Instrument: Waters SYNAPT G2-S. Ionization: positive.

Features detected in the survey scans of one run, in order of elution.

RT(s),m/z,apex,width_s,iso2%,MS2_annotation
237,113.0347,2.0e3,20,-,
237,688.1964,1.9e3,250,-,
237,305.0140,1.9e3,25,-,
237,575.5014,1.8e3,41,-,
237,356.9641,1.7e3,25,-,
237,220.1334,1.5e3,34,-,
237,289.0404,1.4e3,25,-,
241,283.0323,2.2e3,20,-,
245,320.9873,1.9e3,29,-,
249,360.3615,5.5e3,298,-,
249,254.1176,1.7e3,32,-,
254,332.3306,3.5e4,298,-,
254,304.2994,1.9e4,298,-,
254,337.2520,6.9e3,106,-,
254,576.2340,5.1e3,99,-,
254,319.2411,3.3e3,123,-,
254,116.1070,2.6e3,33,-,
257,462.2656,3.9e4,110,7,C26H40NO4S+
257,516.2969,1.3e4,106,6,
257,533.3233,9.4e3,106,9,
257,209.1321,2.4e3,42,-,
257,550.6257,1.7e3,258,-,
262,258.2790,1.6e3,257,-,
262,560.2619,1.3e3,106,-,
266,212.9572,2.2e3,24,-,
266,725.2261,1.7e3,81,-,
266,803.2425,1.5e3,111,-,
269,137.0462,6.3e5,33,-,
269,119.0353,1.6e4,33,-,
269,110.0350,1.4e4,37,-,
269,801.2438,5.9e3,115,-,
269,652.3343,4.0e3,20,-,
269,159.0277,3.5e3,37,-,
269,779.1514,2.8e3,24,-,
269,284.3307,2.5e3,278,-,
269,235.0131,1.7e3,24,-,
274,120.0192,2.0e3,24,-,
277,188.1757,7.2e3,65,-,
277,171.1493,7.1e3,103,-,
277,800.2455,7.0e3,115,-,
277,311.0393,3.8e3,33,-,
282,175.0017,6.0e3,37,9,
282,100.0759,3.1e3,115,-,
282,160.0754,3.1e3,20,-,
282,802.2323,1.3e3,32,-,
286,240.1017,6.3e4,24,1,
286,180.0323,2.3e3,24,-,
294,686.1987,9.3e3,241,-,
294,260.1849,3.2e3,32,-,
298,832.2374,1.6e4,175,72,
298,355.2622,5.2e3,24,-,
298,446.0521,2.9e3,20,-,
298,338.0491,2.1e3,20,-,
298,444.0548,2.1e3,20,-,
298,499.0535,2.0e3,20,-,
298,448.0495,1.8e3,20,-,
298,340.0471,1.8e3,20,-,
298,373.2720,1.6e3,32,-,
298,391.2828,1.5e3,25,-,
302,758.2186,2.4e4,163,61,
302,684.1999,1.8e4,258,-,
302,391.0526,1.4e3,20,-,
306,377.1447,2.6e3,28,-,
306,341.0173,1.7e3,42,-,
306,353.2466,1.5e3,42,-,
306,356.0700,1.3e3,69,-,
319,316.2113,1.9e4,33,3,
319,208.1695,1.0e4,290,-,
319,112.8959,1.6e3,65,-,
323,234.9633,2.2e3,24,-,
323,175.0018,2.0e3,28,-,
323,273.1669,1.5e3,73,-,
323,780.1466,1.3e3,77,-,
326,308.1852,1.5e3,77,-,
331,138.0546,3.4e3,20,-,
331,240.2684,1.8e3,229,-,
331,334.3371,1.4e3,183,-,
334,209.1723,2.4e3,151,-,
334,779.1488,1.8e3,72,-,
339,277.1049,1.4e3,69,-,
339,365.1567,1.3e3,89,-,
339,565.3145,1.2e3,32,-,
343,246.1700,1.3e4,28,-,
343,439.3408,2.0e3,20,-,
343,187.0967,1.5e3,25,-,
347,799.2454,7.8e3,77,64,
347,182.1903,1.4e3,85,-,
351,355.2626,5.4e3,32,-,
351,373.2728,2.5e3,41,-,
351,721.5101,2.0e3,64,-,
354,169.1338,3.0e3,82,-,
354,426.3218,1.5e3,32,-,
354,751.2301,1.4e3,65,-,
359,721.5016,2.4e3,48,-,
363,290.1595,8.4e3,25,-,
363,385.2729,5.3e3,17,-,
363,608.2348,1.7e3,17,-,
363,179.0354,1.5e3,28,-,
363,592.2622,1.4e3,17,-,
363,803.2400,1.4e3,72,-,
363,233.0784,1.3e3,93,-,
368,361.2729,1.6e4,17,-,
368,570.2806,6.8e3,21,11,
368,659.2567,4.5e3,17,19,
368,621.3003,3.1e3,20,-,
368,643.2836,2.9e3,20,-,
368,546.2799,2.6e3,21,-,
368,363.2883,1.7e3,12,-,
368,269.2263,1.3e3,21,-,
368,681.2382,1.2e3,21,-,
371,171.1494,7.8e3,53,-,
371,603.2901,4.1e3,24,-,
371,118.0864,3.7e3,89,-,
371,337.2730,1.3e3,25,-,
376,341.3040,6.4e3,15,-,
376,329.0248,3.7e3,32,-,
376,565.3102,3.2e3,20,-,
376,240.2319,2.6e3,41,-,
376,134.1176,2.1e3,98,-,
376,623.3150,1.8e3,25,-,
376,526.3109,1.5e3,20,-,
376,235.0136,1.2e3,20,-,
379,137.0462,6.7e5,20,-,
379,291.0694,2.3e4,28,-,
379,119.0354,1.4e4,20,3,
379,110.0350,1.3e4,20,-,
379,269.0875,1.3e4,17,-,
379,583.3211,1.2e4,12,-,
379,159.0278,8.6e3,28,-,
379,559.1482,8.2e3,20,-,C20H24N8NaO10+
379,188.1759,7.5e3,53,-,
379,537.1660,4.6e3,17,-,
379,575.1217,4.6e3,25,7,
379,327.1410,2.3e3,20,-,
379,581.3064,2.0e3,17,-,
379,639.2873,1.9e3,28,-,
379,120.0194,1.6e3,20,-,
379,597.1043,1.4e3,20,-,
383,555.2901,3.6e3,15,-,
383,100.0759,3.4e3,49,-,
383,313.2734,2.6e3,45,-,
383,173.0807,2.5e3,20,-,
383,537.2783,1.6e3,15,-,
388,307.0432,9.1e4,32,8,
388,232.1541,2.1e4,20,-,
388,305.1600,1.1e4,20,-,
388,175.0017,5.1e3,32,-,
388,344.9990,4.8e3,32,-,
388,577.2798,3.4e3,17,-,
388,283.1218,1.4e3,40,-,
391,120.0810,1.1e5,17,-,C8H10N+
391,103.0544,1.4e4,17,-,
391,166.0865,7.7e3,17,-,
391,118.0654,7.3e3,28,-,
391,806.5647,1.7e3,37,-,
391,149.0601,1.7e3,17,-,
396,382.1786,3.0e4,24,-,
396,338.1891,1.7e4,24,-,
396,185.0982,4.8e3,24,-,
399,645.3295,5.7e3,25,-,
399,623.3447,2.4e3,20,-,
404,158.1178,3.9e5,15,1,
404,188.0707,1.5e4,20,-,C11H10NO2+
404,146.0602,9.7e3,20,-,
404,621.3294,4.0e3,28,-,
404,144.0811,3.1e3,20,-,
404,256.0962,1.3e3,15,-,
404,645.3396,1.3e3,32,-,
408,420.1344,7.9e3,25,-,
408,404.1593,1.7e3,25,-,
408,170.0601,1.5e3,17,-,
408,196.0731,1.3e3,20,-,
408,281.0088,1.3e3,17,-,
411,170.0812,5.0e3,12,-,
411,132.1022,2.7e3,28,-,
411,496.3373,2.0e3,45,-,
411,332.2049,1.8e3,17,-,
416,244.0790,1.2e4,13,-,
416,260.0528,9.5e3,13,-,
416,230.0705,3.6e3,16,-,
416,301.1431,2.8e3,16,-,
416,208.0140,2.0e3,16,-,
416,214.0919,1.9e3,16,-,
416,176.0658,1.6e3,16,-,
419,138.0551,6.6e3,16,-,
419,186.0763,1.8e3,16,-,
419,144.0654,1.3e3,12,-,
424,144.1020,3.7e4,20,-,
424,182.0576,2.8e3,13,-,
428,104.1071,1.7e5,48,-,
432,273.1203,2.2e3,12,-,
432,110.0351,1.6e3,20,-,
436,156.0423,1.9e4,20,8,
436,140.0683,8.5e3,16,-,
436,153.0405,6.8e3,16,-,
436,152.0566,6.0e3,15,-,
436,228.9520,5.2e3,20,11,
436,257.1469,5.0e3,16,-,C10H22N2NaO4+
436,220.1171,3.3e3,12,-,
436,218.1385,2.5e3,20,-,
